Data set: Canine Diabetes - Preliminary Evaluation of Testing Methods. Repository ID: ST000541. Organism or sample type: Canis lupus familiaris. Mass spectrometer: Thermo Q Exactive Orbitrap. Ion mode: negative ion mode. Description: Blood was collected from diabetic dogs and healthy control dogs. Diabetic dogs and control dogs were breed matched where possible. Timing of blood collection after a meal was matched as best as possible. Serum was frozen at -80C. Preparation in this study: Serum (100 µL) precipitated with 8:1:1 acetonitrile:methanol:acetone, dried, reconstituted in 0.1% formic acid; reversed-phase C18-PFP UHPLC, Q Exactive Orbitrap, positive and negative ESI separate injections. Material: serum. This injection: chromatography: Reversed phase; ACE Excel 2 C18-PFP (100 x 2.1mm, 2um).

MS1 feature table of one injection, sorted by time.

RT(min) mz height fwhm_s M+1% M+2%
1.56 248.0771 7.6e4 3 - -
1.56 132.8679 1.2e5 8 - -
1.57 139.0512 5.3e5 3 8 -
1.57 238.0488 8.6e4 3 - -
1.57 121.0406 7.7e4 3 - -
1.57 100.9878 1.9e5 10 - -
1.57 167.0461 1.2e5 3 - -
1.57 123.0564 1.7e5 3 - -
1.58 288.0836 2.2e5 3 - -
1.58 242.0782 2.3e5 3 - -
1.58 402.1152 9.5e4 3 - -
1.60 160.8420 4.5e5 7 - -
1.60 88.9653 2.1e5 5 - -
1.60 162.8390 4.2e5 7 - -
1.60 164.8360 1.3e5 6 - -
1.62 219.9920 1.6e5 3 - -
1.62 89.0751 1.5e5 2 - -
1.62 88.9014 7.5e4 3 - -
1.62 197.0067 1.1e5 5 - -
1.62 88.8990 1.2e5 3 - -
1.65 270.9075 1.8e5 21 - -
1.65 257.8190 1.2e5 9 - -
1.66 298.9167 3.8e5 33 - -
1.66 116.0352 3.5e5 4 6 -
1.66 196.9214 1.0e5 30 - -
1.67 180.9124 1.2e5 27 - -
1.68 97.9592 8.2e4 19 - -
1.68 195.8108 2.6e5 8 - -
1.68 115.0036 1.1e5 14 - -
1.69 197.8078 3.2e5 9 - -
1.69 255.8220 1.2e5 9 - -
1.69 199.8049 1.7e5 8 - -
1.69 290.0880 9.0e4 6 - -
1.70 154.9187 1.2e5 29 - -
1.71 139.0071 1.6e5 12 - -
1.71 314.8973 2.8e5 22 - -
1.71 100.9878 1.5e5 11 - -
1.71 98.9641 9.3e4 17 - -
1.72 216.9092 4.7e5 17 - -
1.72 118.9420 4.0e5 27 - -
1.72 186.9295 1.1e5 25 - -
1.72 322.8692 7.9e4 15 - -
1.72 164.9473 5.3e5 27 - -
1.72 214.9502 1.4e5 21 - -
1.72 248.8997 7.6e4 11 - -
1.72 196.8848 1.3e5 13 - -
1.73 226.9179 2.5e5 27 - -
1.73 186.9553 1.3e5 20 - -
1.74 222.9354 1.8e5 21 - -
1.74 320.9145 1.3e5 22 - -
1.74 236.9320 8.1e4 22 - -
1.75 98.9556 4.6e5 22 - -
1.77 256.0938 2.3e5 4 11 -
1.77 345.9724 7.9e4 4 - -
1.77 301.9828 1.2e5 5 - -
1.78 279.0595 1.6e5 3 6 -
1.78 196.0226 6.6e5 4 - -
1.78 240.0124 4.1e5 4 8 -
1.78 247.9842 3.3e5 4 - -
1.78 206.0490 2.3e5 4 - -
1.78 257.9931 2.1e5 4 - -
1.78 257.0777 2.0e5 3 - -
1.78 150.0170 9.0e4 4 - -
1.78 164.0120 8.5e4 4 - -
1.78 278.9981 3.0e5 4 8 -
1.78 335.0491 2.4e5 3 19 -
1.78 286.9700 1.7e5 3 - -
1.79 166.0133 2.9e5 3 - -
1.79 185.9938 1.9e5 4 - -
1.79 288.8767 1.6e5 5 - -
1.79 290.8739 1.3e5 4 - -
1.79 168.0178 1.1e5 3 - -
1.79 126.0197 1.1e5 4 - -
1.79 165.0053 8.4e4 2 - -
1.79 235.0083 1.1e5 4 - -
1.80 100.9878 1.4e5 1 - -
1.80 285.0111 9.3e4 4 - -
1.80 278.9798 1.2e5 35 - -
1.81 300.0504 1.5e5 3 - -
1.81 238.0599 8.5e4 3 - -
1.82 292.0785 4.2e5 3 10 -
1.83 71.0131 1.6e5 30 - -
1.83 88.8992 1.3e5 5 - -
1.83 199.8049 9.5e4 9 - -
1.85 114.0560 7.6e4 4 - -
1.85 89.0751 1.5e5 4 - -
1.85 88.9015 8.0e4 4 - -
1.85 92.9277 7.7e4 30 - -
1.87 111.0087 1.3e5 5 - -
1.87 310.9686 8.6e4 4 - -
1.87 100.9878 1.5e5 6 - -
1.87 198.9362 1.4e5 55 - -
1.87 288.9869 8.0e4 4 - -
1.88 197.0397 3.6e5 4 - -
1.88 302.9967 1.5e5 5 19 -
1.91 88.8990 1.3e5 2 - -
1.91 255.8220 1.0e5 17 - -
1.92 218.9942 1.0e5 3 - -
1.93 89.0750 1.6e5 2 - -
1.93 89.0096 2.2e5 45 - -
1.94 88.9010 9.5e4 1 - -
1.94 116.0352 2.5e5 4 - -
1.94 137.0356 1.8e5 3 - -
1.95 139.0512 8.9e4 3 - -
1.95 183.0410 9.5e4 3 - -
1.96 173.0454 9.2e4 6 - -
1.97 221.0542 1.1e5 3 - -
1.98 203.0185 1.1e5 3 - -
1.98 137.0468 1.1e5 3 - -
1.98 181.0366 3.3e5 3 8 -
1.98 251.0770 9.6e4 5 - -
1.98 125.0217 2.2e5 4 4 -
1.98 186.9924 2.1e5 4 - -
1.98 98.0244 1.7e5 6 - -
1.98 88.8992 9.8e4 1 - -
1.98 171.0079 8.4e4 3 - -
2.00 172.9404 2.8e5 26 - -
2.01 161.0091 4.9e5 5 7 -
2.01 89.0752 1.5e5 2 - -
2.02 88.9009 1.1e5 2 - -
2.03 257.8190 1.0e5 17 - -
2.03 115.0036 1.5e5 5 - -
2.04 89.0766 1.1e5 1 - -
2.06 129.0194 3.9e5 4 - -
2.07 250.9841 1.4e5 13 - -
2.08 140.0106 1.9e5 14 - -
2.09 202.9641 1.1e5 4 - -
2.09 239.0147 8.0e4 4 - -
2.09 232.9977 5.1e5 4 - -
2.09 276.9876 1.7e5 3 - -
2.09 89.0764 1.5e5 1 - -
2.09 291.0399 9.3e4 3 - -
2.09 215.0173 2.9e5 4 - -
2.09 229.0691 1.7e5 3 - -
2.09 160.9986 1.4e5 4 - -
2.10 147.0298 4.5e5 4 - -
2.10 89.0748 2.1e5 1 - -
2.10 88.8990 1.8e5 2 - -
2.10 210.9723 8.0e4 18 - -
2.10 193.0097 9.4e4 4 - -
2.10 300.9853 8.2e4 4 - -
2.11 88.9005 1.4e5 1 - -
2.11 100.9878 1.9e5 18 - -
2.11 330.0941 8.1e4 3 - -
2.11 360.1411 8.0e4 2 - -
2.12 292.0705 2.5e5 3 15 36
2.12 392.0945 1.5e5 3 16 -
2.12 354.0600 9.9e4 3 - -
2.12 285.0727 9.1e4 2 10 -
2.12 375.0675 8.7e4 3 26 -
2.12 396.1078 7.7e4 3 12 -
2.13 183.9998 1.2e5 4 - -
2.14 75.0082 1.5e5 26 - -
2.14 205.0352 1.2e5 4 - -
2.16 272.0887 3.7e5 2 12 -
2.16 226.0832 1.1e5 3 - -
2.16 240.9277 1.1e5 27 - -
2.16 262.0596 1.4e5 3 - -
2.17 276.0173 2.3e5 5 12 -
2.17 188.0563 5.1e5 4 9 -
2.17 146.9611 2.4e5 29 - -
2.18 141.0028 2.5e5 14 - -
2.18 174.0770 2.2e5 4 9 -
2.18 132.9950 1.6e5 5 - -
2.18 198.0747 1.0e5 4 - -
2.18 206.9944 8.2e4 14 - -
2.18 218.9457 4.2e5 60 - -
2.18 260.0450 2.7e5 4 - -
2.18 215.0327 1.9e5 6 - -
2.18 170.8708 9.0e4 5 - -
2.19 130.0873 4.0e5 4 - -
2.19 133.0506 2.9e5 4 7 -
2.20 198.0383 1.3e5 3 - -
2.20 88.0400 9.6e4 4 - -
2.21 129.0558 1.1e5 7 - -
2.21 152.0466 9.0e4 4 - -
2.21 88.9651 2.2e5 19 - -
2.21 100.9878 1.4e5 1 - -
2.23 206.0490 1.8e5 4 - -
2.24 219.0774 8.5e4 3 7 -
2.25 164.8360 2.1e5 12 - -
2.25 88.8990 1.8e5 3 - -
2.25 185.0066 2.1e5 3 - -
2.26 89.0750 2.0e5 3 - -
2.26 197.8078 1.0e5 4 - -
2.26 195.8109 7.4e4 3 - -
2.26 89.0098 2.2e5 8 - -
2.26 174.9776 1.0e5 4 - -
2.26 139.0012 8.9e4 3 - -
2.27 257.0277 8.0e4 3 - -
2.27 73.0289 3.3e5 6 - -
2.27 88.9012 1.2e5 3 - -
2.27 89.0769 9.2e4 1 - -
2.27 118.9873 8.2e4 262 - -
2.28 228.9963 3.1e5 3 9 -
2.28 102.9292 8.0e4 2 - -
2.29 243.0483 3.1e5 3 - -
2.29 332.0733 2.4e5 3 - -
2.29 288.0836 2.2e5 3 - -
2.29 242.0780 2.1e5 3 - -
2.30 322.8977 1.9e5 255 - -
2.30 346.1253 1.5e5 2 - -
2.30 298.9167 2.6e5 11 18 -
2.30 88.9655 2.5e5 4 - -
2.30 214.0768 1.6e5 4 - -
2.30 100.9878 1.5e5 6 - -
2.30 283.1033 1.1e5 5 - -
2.30 85.0289 1.0e5 5 - -
2.30 207.0873 8.2e4 3 - -
2.31 276.9875 3.7e5 5 - -
2.31 320.9773 2.0e5 5 7 -
2.31 92.0066 1.9e5 104 - -
2.31 349.0814 1.7e5 3 11 -
2.31 193.0096 1.5e5 5 - -
2.31 335.0296 1.5e5 4 - -
2.31 231.0451 1.2e5 4 - -
2.31 215.0731 6.3e5 4 9 -
2.31 261.0065 1.1e5 3 - -
2.31 239.0146 9.9e4 7 - -
2.31 222.9690 9.5e4 6 - -
2.31 216.9932 7.9e4 5 - -
2.31 291.0397 5.5e5 4 13 -
2.31 160.9985 5.0e5 5 - -
2.31 246.9545 1.7e5 4 - -
2.31 297.0564 1.4e5 4 - -
2.31 222.9894 1.3e5 6 - -
2.31 201.0162 9.7e4 4 - -
2.31 359.0269 8.9e4 4 - -
2.32 88.8991 1.3e5 3 - -
2.32 162.9954 1.5e5 5 - -
2.32 163.0247 1.4e5 4 - -
2.32 93.0076 8.3e4 213 - -
2.32 216.0204 8.5e4 5 - -
2.33 202.9639 1.8e5 5 - -
2.33 232.9977 5.8e5 7 7 -
2.34 300.9852 7.7e4 8 - -
2.36 145.0618 5.7e5 4 - -
2.37 102.0558 2.7e5 3 - -
2.38 89.0768 8.9e4 2 - -
2.39 190.9284 2.5e5 6 - -
2.39 146.9385 1.6e5 6 - -
2.39 232.9026 2.9e5 296 - -
2.40 198.9363 1.4e5 6 - -
2.41 89.0752 1.6e5 2 - -
2.42 263.0032 1.1e5 3 - -
2.42 219.0136 1.6e5 4 - -
2.43 150.0181 8.0e4 4 - -
2.44 152.0231 1.3e5 3 - -
2.44 187.0027 1.0e5 3 - -
2.44 71.0131 1.0e5 16 - -
2.44 148.9545 2.6e5 10 - -
2.44 100.9879 1.6e5 39 - -
2.44 130.0146 8.2e4 11 - -
2.45 210.9722 1.2e5 5 - -
2.45 174.0771 3.4e5 5 8 -
2.45 132.9950 2.3e5 6 - -
2.45 284.0253 9.5e4 9 - -
2.45 260.0450 3.2e5 7 10 -
2.45 276.0173 2.6e5 8 12 -
2.45 198.0746 1.2e5 6 - -
2.45 135.0300 1.1e5 7 - -
2.45 97.0039 8.7e4 7 - -
2.46 130.0873 5.1e5 6 9 -
2.46 274.0018 7.5e4 9 - -
2.46 208.9169 7.9e4 223 - -
2.46 266.9447 7.7e4 7 - -
2.47 215.0326 1.7e5 9 - -
2.48 279.0354 1.2e5 4 8 -
2.48 144.0302 1.9e5 5 - -
2.48 175.0247 8.6e4 6 - -
2.49 129.0194 2.0e5 7 - -
2.49 146.0822 9.0e4 6 - -
2.49 88.8989 8.5e4 5 - -
2.50 173.0202 1.3e5 4 - -
2.52 129.0558 1.7e5 11 - -
2.52 173.0090 1.2e5 13 - -
2.53 117.0192 4.2e5 5 - -
2.55 178.9576 9.1e4 256 - -
2.56 88.9655 2.3e5 12 - -
2.57 89.0750 1.7e5 2 - -
2.57 88.8991 1.3e5 2 - -
2.58 92.0066 1.6e5 5 - -
2.59 128.0717 1.5e5 5 - -
2.60 155.0826 1.6e5 5 - -
2.60 89.0748 1.3e5 2 - -
2.62 188.0022 4.9e5 6 - -
2.63 88.9649 2.2e5 5 - -
2.63 89.0112 1.7e5 2 - -
2.67 292.1401 1.3e5 6 - -
2.68 141.0194 1.1e5 6 - -
2.68 88.9012 1.0e5 2 - -
2.69 89.0097 2.3e5 31 - -
2.69 225.0169 9.6e4 4 - -
2.71 88.8992 1.2e5 1 - -
2.78 146.9385 2.1e5 212 - -
2.78 289.0676 2.1e5 4 10 -
2.78 89.0749 1.2e5 2 - -
2.79 243.0620 2.7e5 4 - -
2.79 188.9129 2.4e5 226 - -
2.79 333.0574 2.0e5 4 - -
2.79 92.0066 1.6e5 17 - -
2.79 279.0386 9.8e4 4 - -
2.79 88.9013 8.5e4 1 - -
2.81 167.0461 2.0e5 6 - -
2.83 190.9284 2.9e5 212 - -
2.84 88.9651 2.4e5 6 - -
2.84 71.0131 7.7e4 60 - -
2.85 89.0751 1.3e5 3 - -
2.85 88.8991 1.4e5 1 - -
2.86 256.0938 2.5e5 4 14 -
2.86 302.0992 3.5e5 5 15 -
2.86 89.0101 2.2e5 9 - -
2.87 137.0356 4.1e5 4 6 -
2.90 104.9536 8.9e4 224 - -
2.91 89.0749 1.7e5 5 - -
2.91 92.0066 1.7e5 18 - -
2.93 88.9014 1.1e5 2 - -
2.96 292.1401 2.1e5 6 - -
2.96 88.8992 1.6e5 3 - -
2.96 382.1353 1.0e5 6 21 -
2.98 100.9879 1.4e5 3 - -
2.98 89.0770 7.6e4 2 - -
3.00 88.9009 8.2e4 1 - -
3.03 192.0699 1.3e5 4 - -
3.03 145.0506 7.6e4 26 - -
3.04 88.9654 2.3e5 5 - -
3.06 233.1028 3.0e5 10 14 -
3.06 117.0557 1.6e5 15 - -
3.07 89.0751 1.1e5 2 - -
3.07 88.8988 1.0e5 1 - -
3.07 88.9008 9.1e4 2 - -
3.08 100.9878 1.4e5 4 - -
3.08 162.0487 9.7e4 16 - -
3.08 147.0662 1.3e5 5 - -
3.08 88.9667 1.7e5 1 - -
3.13 172.0615 8.6e4 6 - -
3.15 89.0767 7.8e4 1 - -
3.17 89.0747 1.4e5 2 - -
3.17 88.8993 1.4e5 2 - -
3.17 197.0315 1.3e5 4 - -
3.19 89.0100 2.3e5 6 - -
3.20 92.0066 1.5e5 4 - -
3.21 88.8987 1.1e5 1 - -
3.22 88.9653 2.3e5 5 - -
3.22 89.0766 1.0e5 3 - -
3.22 88.9012 9.2e4 1 - -
3.25 88.8989 1.0e5 3 - -
3.26 150.9627 1.1e5 269 - -
3.26 89.0750 1.4e5 2 - -
3.27 89.0766 9.2e4 4 - -
3.32 192.0700 1.3e5 5 - -
3.33 88.9655 2.4e5 8 - -
3.35 147.0662 3.0e5 4 - -
3.36 310.0243 2.0e5 5 15 -
3.36 186.0866 3.2e5 4 - -
3.36 254.0740 8.5e4 5 - -
3.36 242.0669 2.5e5 4 - -
3.36 238.0249 1.2e5 5 - -
3.36 316.0417 1.0e5 6 - -
3.37 383.1222 3.4e5 4 22 -
3.37 88.8993 1.1e5 2 - -
3.37 210.9721 1.5e5 5 - -
3.37 266.9447 8.0e4 7 - -
3.37 132.9950 2.4e5 5 - -
3.37 354.0142 9.7e4 5 - -
3.37 249.0573 8.3e4 5 13 -
3.37 292.0438 8.2e4 4 - -
3.37 389.1423 8.1e4 4 9 -
3.37 288.9496 7.6e4 5 21 -
3.39 100.9878 2.1e5 25 - -
3.39 89.0097 2.4e5 11 - -
3.40 121.0295 1.3e5 22 - -
3.41 88.9003 8.5e4 1 - -
3.44 89.0237 6.0e5 4 - -
3.49 89.0750 1.9e5 2 - -
3.49 88.8991 1.7e5 2 - -
3.50 92.0066 1.6e5 37 - -
3.50 89.0764 1.0e5 2 - -
3.53 179.0385 1.2e5 8 - -
3.55 202.9413 2.4e5 262 - -
3.56 100.9879 1.6e5 8 - -
3.57 89.0749 1.2e5 2 - -
3.57 88.9012 9.4e4 1 - -
3.59 88.8992 1.1e5 2 - -
3.61 89.0237 6.1e5 57 - -
3.61 263.0228 1.2e5 15 - -
3.62 89.0750 1.0e5 1 - -
3.63 129.0194 1.7e5 12 - -
3.66 145.0506 2.8e5 6 - -
3.67 100.9878 1.3e5 2 - -
3.67 88.8990 1.1e5 2 - -
3.68 89.0748 1.2e5 1 - -
3.68 89.0767 8.9e4 2 - -
3.68 88.9012 8.2e4 1 - -
3.69 89.0102 2.1e5 4 - -
3.71 218.9457 5.5e5 225 - -
3.73 162.0593 2.4e5 5 13 3
3.73 88.9654 2.3e5 5 - -
3.73 100.9878 1.5e5 7 - -
3.77 202.1196 1.0e5 6 6 -
